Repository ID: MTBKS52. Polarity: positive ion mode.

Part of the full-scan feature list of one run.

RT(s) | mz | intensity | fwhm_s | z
446 | 117.933 | 8.1e0 | 3 | -
447 | 100.510 | 1.7e1 | 14 | -
447 | 100.022 | 3.3e0 | 6 | -
447 | 102.125 | 3.0e0 | 4 | -
448 | 286.882 | 2.0e0 | 3 | -
448 | 111.520 | 1.5e1 | 7 | -
448 | 467.287 | 9.6e0 | 5 | -
448 | 101.508 | 5.8e0 | 4 | -
448 | 109.017 | 3.0e0 | 5 | -
449 | 111.525 | 1.0e1 | 5 | -
449 | 165.127 | 2.4e1 | 5 | -
449 | 238.074 | 1.5e1 | 3 | -
449 | 114.971 | 1.2e1 | 4 | -
449 | 113.019 | 5.1e0 | 4 | -
450 | 145.932 | 1.1e1 | 5 | -
450 | 165.131 | 2.8e1 | 6 | 1
451 | 182.973 | 1.5e1 | 5 | -
451 | 102.092 | 6.1e0 | 6 | -
452 | 143.045 | 6.1e0 | 4 | -
452 | 147.970 | 4.1e0 | 4 | -
453 | 241.886 | 1.4e1 | 5 | -
453 | 133.105 | 1.0e1 | 4 | -
453 | 165.985 | 6.1e0 | 5 | -
453 | 127.970 | 4.1e0 | 5 | -
453 | 376.319 | 2.4e1 | 5 | -
453 | 308.100 | 1.5e1 | 4 | -
453 | 612.306 | 1.2e1 | 4 | -
453 | 161.128 | 4.1e0 | 6 | -
453 | 131.089 | 3.0e0 | 5 | -
454 | 387.173 | 2.6e1 | 5 | -
454 | 362.297 | 2.5e1 | 4 | -
454 | 267.076 | 2.4e1 | 5 | -
454 | 278.220 | 2.1e1 | 3 | -
454 | 117.961 | 8.1e0 | 5 | -
454 | 112.518 | 6.1e0 | 4 | -
455 | 390.183 | 5.1e0 | 4 | -
455 | 323.096 | 1.7e1 | 8 | -
455 | 367.161 | 1.2e1 | 5 | -
455 | 143.963 | 1.2e1 | 8 | -
455 | 301.254 | 1.1e1 | 4 | -
456 | 165.134 | 1.8e1 | 5 | -
456 | 158.006 | 1.8e1 | 6 | -
456 | 100.512 | 1.6e1 | 6 | -
457 | 112.959 | 1.1e1 | 6 | -
457 | 171.995 | 1.1e1 | 5 | -
458 | 241.890 | 1.2e1 | 5 | -
458 | 123.079 | 7.1e0 | 7 | -
458 | 125.097 | 5.3e0 | 4 | -
459 | 601.325 | 2.0e1 | 3 | -
459 | 114.979 | 5.1e0 | 4 | -
460 | 135.121 | 1.4e1 | 7 | -
460 | 112.964 | 1.3e1 | 10 | -
460 | 105.069 | 8.5e0 | 7 | -
460 | 603.322 | 8.1e0 | 2 | -
461 | 483.242 | 3.7e1 | 4 | -
461 | 119.086 | 1.6e1 | 4 | -
461 | 100.508 | 1.3e1 | 10 | -
461 | 139.993 | 1.1e1 | 3 | -
462 | 237.146 | 1.2e1 | 3 | -
462 | 182.988 | 1.1e1 | 5 | -
462 | 169.979 | 1.4e1 | 4 | -
462 | 133.109 | 1.2e1 | 4 | -
462 | 121.102 | 1.2e1 | 6 | -
463 | 107.094 | 3.0e0 | 5 | -
464 | 139.986 | 1.7e1 | 3 | -
464 | 273.077 | 1.3e1 | 4 | -
464 | 130.006 | 8.1e0 | 3 | -
465 | 149.954 | 5.6e0 | 10 | -
465 | 215.153 | 3.0e0 | 3 | -
465 | 112.959 | 1.2e1 | 8 | -
465 | 124.957 | 4.1e0 | 4 | -
466 | 159.968 | 1.2e1 | 15 | -
466 | 115.966 | 1.7e1 | 9 | -
466 | 149.954 | 5.6e0 | 10 | -
466 | 110.515 | 4.1e0 | 5 | -
466 | 143.039 | 4.1e0 | 6 | -
467 | 139.991 | 1.7e1 | 7 | -
467 | 105.080 | 4.1e0 | 2 | -
467 | 129.952 | 3.0e0 | 5 | -
467 | 138.986 | 6.3e0 | 4 | -
468 | 142.964 | 5.1e0 | 3 | -
468 | 111.522 | 1.3e1 | 4 | -
468 | 303.888 | 5.2e0 | 4 | -
468 | 176.970 | 5.1e0 | 3 | -
468 | 102.127 | 4.1e0 | 2 | -
468 | 371.325 | 4.1e0 | 4 | -
469 | 112.518 | 7.1e0 | 4 | -
469 | 231.951 | 3.0e0 | 4 | -
470 | 111.985 | 2.6e1 | 14 | -
470 | 171.998 | 1.3e1 | 6 | -
470 | 130.013 | 1.3e1 | 6 | -
470 | 313.280 | 5.1e0 | 3 | -
471 | 100.510 | 1.7e1 | 17 | -
471 | 100.013 | 7.1e0 | 4 | -
471 | 117.966 | 6.2e0 | 3 | -
472 | 114.972 | 8.9e0 | 6 | -
472 | 125.974 | 7.1e0 | 3 | -
473 | 568.331 | 2.3e1 | 3 | -
473 | 258.886 | 1.1e1 | 5 | -
473 | 102.537 | 2.0e0 | 5 | -
